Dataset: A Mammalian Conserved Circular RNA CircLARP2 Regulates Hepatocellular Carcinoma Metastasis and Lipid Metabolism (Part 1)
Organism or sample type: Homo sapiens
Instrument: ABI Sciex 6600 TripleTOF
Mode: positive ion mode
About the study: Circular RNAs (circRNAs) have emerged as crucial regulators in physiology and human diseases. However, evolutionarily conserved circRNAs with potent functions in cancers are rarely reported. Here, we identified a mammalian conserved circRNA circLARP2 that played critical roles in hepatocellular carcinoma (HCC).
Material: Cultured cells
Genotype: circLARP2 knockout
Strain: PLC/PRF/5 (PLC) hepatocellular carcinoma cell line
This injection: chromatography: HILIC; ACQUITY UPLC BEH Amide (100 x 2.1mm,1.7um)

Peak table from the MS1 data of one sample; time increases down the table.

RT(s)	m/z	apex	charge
289	1060.659	4.9e3	1
289	586.809	3.9e3	-
289	506.797	3.4e3	-
289	768.726	3.2e3	-
289	325.941	2.8e3	-
289	376.924	2.8e3	-
289	798.727	2.2e3	-
289	1023.797	2.1e3	-
289	764.732	1.2e4	1
289	960.688	9.4e3	-
289	962.682	6.7e3	1
289	527.207	3.6e3	-
289	606.773	2.1e3	-
290	1160.635	4.0e3	-
290	624.870	3.9e3	-
290	866.706	3.0e3	-
290	662.792	2.5e3	-
290	1068.724	2.2e3	-
290	898.705	2.2e3	-
290	702.750	2.1e3	-
291	924.749	1.3e4	1
291	1118.709	1.3e4	1
291	728.794	1.2e4	1
291	434.865	1.1e4	-
291	1116.704	1.1e4	1
291	1058.663	5.2e3	1
291	136.520	4.5e3	-
291	826.772	1.3e4	1
291	1022.725	7.9e3	1
291	331.859	6.0e3	-
291	1166.685	3.5e3	-
291	1069.720	2.9e3	-
291	614.806	2.4e3	-
291	319.017	2.1e3	-
292	267.108	2.5e3	-
293	221.042	9.4e3	-
293	234.192	9.4e3	-
293	885.803	6.6e3	1
293	651.894	6.4e3	-
293	983.781	5.6e3	-
293	981.790	5.2e3	-
293	1081.754	4.3e3	-
293	1079.775	4.1e3	-
293	193.400	3.6e3	-
293	457.943	3.0e3	-
293	550.954	3.0e3	-
293	945.832	2.5e3	-
293	940.866	2.4e3	-
293	821.787	2.1e3	-
293	689.852	1.7e4	-
293	747.874	1.7e4	1
293	297.945	1.7e4	-
293	781.859	1.5e4	1
293	785.831	1.2e4	1
293	879.833	1.1e4	1
293	551.920	1.1e4	1
293	977.811	7.3e3	1
293	688.856	6.3e3	-
293	608.978	4.5e3	-
293	1075.782	3.9e3	1
293	394.922	3.7e3	-
293	513.001	3.6e3	-
293	845.852	3.3e3	-
293	751.870	3.2e3	-
293	789.827	2.7e3	-
293	936.887	2.5e3	-
293	495.895	2.2e3	-
294	349.031	1.8e4	-
294	642.962	1.7e4	1
294	781.851	1.6e4	1
294	511.000	1.3e4	-
294	646.935	1.2e4	1
294	649.898	9.5e3	-
294	804.929	7.2e3	-
294	593.872	4.6e3	-
294	574.998	4.6e3	-
294	140.937	4.4e3	-
294	477.016	3.8e3	-
294	256.984	3.6e3	-
294	838.913	3.3e3	-
294	797.991	2.9e3	-
294	495.861	2.5e3	-
294	844.882	2.4e3	-
294	723.811	2.4e3	-
294	197.995	2.4e3	-
295	413.026	9.9e3	-
295	904.777	6.4e3	1
295	744.916	6.3e3	1
295	706.959	4.5e3	1
295	397.884	3.1e3	-
295	546.981	3.0e3	-
295	1004.758	2.8e3	-
295	1100.734	2.3e3	-
295	806.805	1.3e4	-
295	710.821	1.1e4	-
295	614.847	1.0e4	-
295	123.043	9.5e3	-
295	671.884	8.9e3	-
295	765.880	8.7e3	-
295	724.962	8.6e3	-
